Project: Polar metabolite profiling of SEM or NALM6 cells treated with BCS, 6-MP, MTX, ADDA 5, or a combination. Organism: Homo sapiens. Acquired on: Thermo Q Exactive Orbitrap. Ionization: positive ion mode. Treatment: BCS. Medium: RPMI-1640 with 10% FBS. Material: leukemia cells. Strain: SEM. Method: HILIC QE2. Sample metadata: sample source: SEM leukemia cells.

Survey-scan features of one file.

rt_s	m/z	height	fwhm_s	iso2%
472	254.066	1.1e5	16	-
472	194.045	9.8e4	16	-
474	162.040	7.4e5	43	-
474	277.089	5.6e5	13	-
474	188.056	4.5e5	25	-
474	212.055	3.7e5	56	-
474	236.014	3.6e5	29	-
474	404.129	2.9e5	31	-
474	305.069	2.3e5	41	-
474	452.103	1.8e5	12	-
474	663.069	1.7e5	9	-
474	255.097	1.5e5	31	-
474	219.057	1.2e5	6	-
474	282.058	1.1e5	10	-
474	419.129	9.2e4	21	-
475	173.092	7.3e5	29	-
475	329.097	3.9e5	57	-
475	334.076	2.0e5	28	-
475	186.095	1.3e5	16	-
475	318.129	8.6e4	9	-
477	231.030	5.8e5	34	-
477	159.051	2.3e5	22	-
477	143.056	2.1e5	26	-
477	362.086	2.1e5	13	-
477	413.064	1.6e5	24	-
477	285.107	1.5e5	15	-
478	347.108	7.1e5	26	-
478	198.089	3.5e5	13	-
478	123.040	2.2e5	56	-
478	220.101	1.9e5	18	-
478	311.108	1.6e5	34	-
478	374.070	1.6e5	21	-
478	424.108	1.2e5	25	-
480	168.077	8.3e5	16	-
480	330.081	3.0e5	35	-
480	371.108	1.8e5	59	-
480	390.102	1.8e5	54	-
480	189.051	1.7e5	29	-
480	375.090	1.3e5	28	-
480	406.097	1.1e5	21	-
